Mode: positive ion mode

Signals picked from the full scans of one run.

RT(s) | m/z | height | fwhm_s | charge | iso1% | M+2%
1055 | 478.440 | 1.5e1 | 7 | - | - | -
1056 | 640.660 | 3.3e1 | 3 | - | - | -
1056 | 145.991 | 3.1e1 | 4 | - | - | -
1056 | 503.436 | 1.6e1 | 3 | - | - | -
1056 | 633.602 | 4.2e1 | 4 | - | - | -
1056 | 603.573 | 3.9e1 | 5 | - | - | -
1056 | 613.545 | 2.7e1 | 3 | - | - | -
1056 | 215.128 | 1.6e1 | 2 | - | - | -
1056 | 147.989 | 1.4e1 | 5 | - | - | -
1057 | 718.700 | 3.5e1 | 5 | - | - | -
1057 | 521.490 | 2.9e1 | 6 | - | - | -
1057 | 571.493 | 2.5e1 | 2 | - | - | -
1057 | 401.940 | 2.1e1 | 5 | - | - | -
1057 | 713.682 | 1.2e1 | 7 | - | - | -
1057 | 631.588 | 3.6e1 | 4 | - | - | -
1057 | 141.142 | 3.6e1 | 5 | - | - | -
1057 | 731.720 | 2.1e1 | 6 | - | - | -
1057 | 477.420 | 1.6e1 | 3 | - | - | -
1057 | 689.565 | 1.4e1 | 6 | - | - | -
1057 | 803.794 | 1.1e1 | 3 | - | - | -
1057 | 399.320 | 1.0e1 | 7 | - | - | -
1057 | 147.983 | 8.4e0 | 7 | - | - | -
1058 | 714.683 | 3.7e1 | 9 | - | - | -
1058 | 498.903 | 3.3e1 | 8 | - | - | -
1058 | 702.860 | 2.6e1 | 6 | - | - | -
1058 | 530.465 | 2.1e1 | 4 | - | - | -
1058 | 511.504 | 2.0e1 | 5 | - | - | -
1058 | 359.245 | 1.1e1 | 4 | - | - | -
1058 | 461.384 | 1.0e1 | 9 | - | - | -
1058 | 617.570 | 4.8e1 | 10 | - | - | -
1058 | 686.661 | 4.6e1 | 3 | - | - | -
1058 | 575.524 | 4.6e1 | 6 | - | - | -
1058 | 680.685 | 4.5e1 | 6 | - | - | -
1058 | 629.562 | 4.2e1 | 11 | - | - | -
1058 | 684.640 | 3.0e1 | 6 | - | - | -
1058 | 509.478 | 2.8e1 | 6 | - | - | -
1059 | 663.653 | 4.6e1 | 15 | - | - | -
1059 | 362.937 | 3.9e1 | 4 | - | - | -
1059 | 641.568 | 3.5e1 | 4 | - | - | -
1059 | 572.513 | 3.3e1 | 12 | - | - | -
1059 | 1077.901 | 2.1e1 | 6 | - | - | -
1059 | 756.743 | 2.0e1 | 6 | - | - | -
1059 | 754.711 | 1.5e1 | 8 | - | - | -
1059 | 702.678 | 4.7e1 | 11 | - | - | -
1059 | 555.462 | 2.4e1 | 6 | - | - | -
1059 | 515.429 | 1.7e1 | 7 | - | - | -
1059 | 503.425 | 1.5e1 | 6 | - | - | -
1060 | 526.527 | 4.7e1 | 3 | - | - | -
1060 | 535.498 | 4.4e1 | 6 | - | - | -
1060 | 551.524 | 4.2e1 | 4 | - | - | -
1060 | 547.489 | 3.6e1 | 11 | - | - | -
1060 | 539.538 | 3.6e1 | 10 | - | - | -
1060 | 546.504 | 3.1e1 | 5 | - | - | -
1060 | 744.719 | 2.9e1 | 4 | - | - | -
1060 | 532.477 | 2.8e1 | 8 | - | - | -
1060 | 667.693 | 2.7e1 | 4 | - | - | -
1060 | 464.414 | 1.6e1 | 6 | - | - | -
1060 | 586.528 | 4.1e1 | 5 | - | - | -
1060 | 510.501 | 3.0e1 | 6 | - | - | -
1060 | 494.465 | 2.5e1 | 9 | - | - | -
1061 | 633.612 | 4.5e1 | 4 | - | - | -
1061 | 533.480 | 3.6e1 | 6 | - | - | -
1061 | 585.518 | 3.2e1 | 6 | - | - | -
1061 | 1077.888 | 2.4e1 | 3 | - | - | -
1061 | 712.678 | 2.2e1 | 3 | - | - | -
1061 | 642.595 | 3.8e1 | 6 | - | - | -
1061 | 483.477 | 1.4e1 | 6 | - | - | -
1061 | 495.857 | 1.0e1 | 5 | - | - | -
1062 | 720.695 | 3.8e1 | 3 | - | - | -
1062 | 1086.934 | 2.6e1 | 8 | - | - | -
1062 | 740.701 | 2.4e1 | 3 | - | - | -
1062 | 326.884 | 2.2e1 | 10 | - | - | -
1062 | 544.471 | 2.1e1 | 5 | - | - | -
1062 | 171.187 | 1.7e1 | 4 | - | - | -
1062 | 102.089 | 1.6e1 | 5 | - | - | -
1062 | 170.096 | 1.3e1 | 5 | - | - | -
1063 | 617.568 | 4.4e1 | 5 | - | - | -
1063 | 534.501 | 4.0e1 | 6 | - | - | -
1063 | 482.474 | 2.0e1 | 5 | - | - | -
1063 | 774.768 | 1.9e1 | 6 | - | - | -
1063 | 587.517 | 4.8e1 | 11 | - | - | -
1063 | 621.600 | 4.6e1 | 7 | - | - | -
1063 | 512.510 | 3.4e1 | 7 | - | - | -
1063 | 531.463 | 3.3e1 | 9 | - | - | -
1063 | 477.412 | 1.6e1 | 5 | - | - | -
1063 | 452.413 | 1.6e1 | 3 | - | - | -
1064 | 539.531 | 4.4e1 | 5 | - | - | -
1064 | 430.918 | 3.8e1 | 4 | - | - | -
1064 | 571.484 | 3.3e1 | 6 | - | - | -
1064 | 518.462 | 2.4e1 | 8 | - | - | -
1064 | 542.577 | 2.4e1 | 3 | - | - | -
1064 | 1087.966 | 1.7e1 | 7 | - | - | -
1064 | 757.758 | 1.1e1 | 4 | - | - | -
1064 | 600.547 | 4.4e1 | 6 | - | - | -
1064 | 704.701 | 4.4e1 | 9 | - | - | -
1064 | 559.497 | 3.4e1 | 4 | - | - | -
1064 | 653.666 | 2.9e1 | 6 | - | - | -
1064 | 304.976 | 1.6e1 | 5 | - | - | -
1064 | 170.107 | 1.2e1 | 5 | - | - | -
1064 | 465.422 | 1.2e1 | 4 | - | - | -
1065 | 537.510 | 4.2e1 | 4 | - | - | -
1065 | 657.612 | 3.5e1 | 11 | - | - | -
1065 | 528.545 | 2.5e1 | 3 | - | - | -
1065 | 506.472 | 2.3e1 | 13 | - | - | -
1065 | 129.990 | 2.3e1 | 4 | - | - | -
1065 | 626.654 | 2.1e1 | 4 | - | - | -
1065 | 491.435 | 1.6e1 | 5 | - | - | -
1065 | 656.608 | 4.4e1 | 4 | - | - | -
1065 | 560.519 | 4.3e1 | 6 | - | - | -
1065 | 639.653 | 3.9e1 | 6 | - | - | -
1065 | 521.478 | 3.8e1 | 11 | - | - | -
1065 | 669.603 | 3.0e1 | 5 | - | - | -
1065 | 730.729 | 2.5e1 | 4 | - | - | -
1066 | 613.551 | 3.8e1 | 10 | - | - | -
1066 | 684.652 | 3.6e1 | 5 | - | - | -
1066 | 519.461 | 3.5e1 | 3 | - | - | -
1066 | 718.708 | 3.4e1 | 5 | - | - | -
1066 | 629.574 | 3.0e1 | 3 | - | - | -
1066 | 679.689 | 2.8e1 | 3 | - | - | -
1066 | 469.454 | 1.4e1 | 6 | - | - | -
1066 | 642.591 | 4.8e1 | 4 | - | - | -
1067 | 546.511 | 4.5e1 | 5 | - | - | -
1067 | 617.579 | 4.4e1 | 4 | - | - | -
1067 | 563.526 | 4.2e1 | 3 | - | - | -
1067 | 644.619 | 4.0e1 | 3 | - | - | -
1068 | 700.664 | 3.5e1 | 3 | - | - | -
1068 | 136.025 | 2.4e1 | 12 | - | - | -
1069 | 512.821 | 3.1e1 | 3 | - | - | -
1069 | 612.650 | 2.9e1 | 3 | - | - | -
1070 | 420.794 | 4.8e1 | 3 | - | - | -
1070 | 195.997 | 2.6e1 | 4 | - | - | -
1071 | 114.971 | 4.5e1 | 4 | - | - | -
1071 | 155.980 | 2.7e1 | 5 | - | - | -
1071 | 479.723 | 2.2e1 | 4 | - | - | -
1072 | 579.646 | 5.4e0 | 4 | - | - | -
1073 | 446.730 | 2.2e1 | 6 | - | - | -
1073 | 312.815 | 2.0e1 | 3 | - | - | -
1073 | 163.995 | 1.8e1 | 8 | - | - | -
1073 | 153.012 | 1.5e1 | 4 | - | - | -
1073 | 608.644 | 1.0e1 | 5 | - | - | -
1073 | 174.955 | 3.1e1 | 3 | - | - | -
1073 | 448.720 | 1.8e1 | 4 | - | - | -
1074 | 370.838 | 4.1e1 | 5 | - | - | -
1074 | 293.865 | 3.7e1 | 3 | - | - | -
1074 | 110.520 | 2.6e1 | 6 | - | - | -
1074 | 460.741 | 9.1e0 | 4 | - | - | -
1074 | 124.956 | 1.5e1 | 7 | - | - | -
1075 | 421.799 | 2.9e1 | 4 | - | - | -
1075 | 158.007 | 2.5e1 | 4 | - | - | -
1075 | 130.012 | 1.4e1 | 8 | - | - | -
1076 | 125.967 | 2.4e1 | 9 | - | - | -
1076 | 171.997 | 4.6e1 | 8 | - | - | -
1076 | 143.961 | 4.2e1 | 8 | - | - | -
1076 | 110.962 | 1.1e1 | 3 | - | - | -
1077 | 299.912 | 3.2e1 | 8 | - | - | -
1077 | 127.967 | 1.3e1 | 9 | - | - | -
1077 | 375.794 | 1.8e1 | 4 | - | - | -
1077 | 180.993 | 1.8e1 | 3 | - | - | -
1077 | 102.015 | 1.2e1 | 8 | - | - | -
1077 | 111.526 | 1.0e1 | 5 | - | - | -
1078 | 156.973 | 3.8e1 | 5 | - | - | -
1078 | 494.824 | 2.7e1 | 5 | - | - | -
1078 | 137.987 | 2.3e1 | 4 | - | - | -
1078 | 264.880 | 1.2e1 | 4 | - | - | -
1078 | 257.882 | 1.1e1 | 4 | - | - | -
1078 | 262.864 | 4.3e1 | 6 | - | - | -
1078 | 304.895 | 4.2e1 | 3 | - | - | -
1078 | 110.521 | 3.2e1 | 8 | - | - | -
1078 | 109.022 | 2.1e1 | 6 | - | - | -
1078 | 138.996 | 1.8e1 | 6 | - | - | -
1078 | 597.646 | 1.5e1 | 5 | - | - | -
1079 | 131.969 | 2.3e1 | 4 | - | - | -
1079 | 136.464 | 2.0e1 | 5 | - | - | -
1079 | 402.799 | 5.1e0 | 4 | - | - | -
1080 | 512.829 | 2.9e1 | 6 | - | - | -
1080 | 406.789 | 2.5e1 | 4 | - | - | -
1080 | 129.954 | 1.3e1 | 3 | - | - | -
1080 | 185.992 | 4.8e1 | 5 | - | - | -
1080 | 111.521 | 1.2e1 | 9 | - | - | -
1081 | 126.966 | 1.9e1 | 5 | - | - | -
1081 | 176.977 | 1.8e1 | 11 | - | - | -
1081 | 671.643 | 1.1e1 | 6 | - | - | -
1081 | 112.520 | 9.4e0 | 5 | - | - | -
1081 | 151.948 | 6.5e0 | 5 | - | - | -
1081 | 199.993 | 2.1e1 | 6 | - | - | -
1081 | 158.003 | 1.9e1 | 6 | - | - | -
1082 | 108.968 | 7.2e0 | 5 | - | - | -
1082 | 332.894 | 7.1e0 | 4 | - | - | -
1082 | 145.936 | 3.0e1 | 4 | - | - | -
1082 | 509.733 | 2.5e1 | 3 | - | - | -
1083 | 180.991 | 1.1e1 | 5 | - | - | -
1083 | 112.958 | 4.6e1 | 5 | - | - | -
1083 | 276.900 | 3.7e1 | 6 | - | - | -
1083 | 304.902 | 3.1e1 | 5 | - | - | -
1083 | 169.975 | 2.4e1 | 3 | - | - | -
1083 | 364.801 | 1.3e1 | 4 | - | - | -
1084 | 276.904 | 3.7e1 | 6 | - | - | -
1084 | 236.941 | 8.1e0 | 3 | - | - | -
1084 | 124.953 | 7.1e0 | 5 | - | - | -
1084 | 512.833 | 1.9e1 | 3 | - | - | -
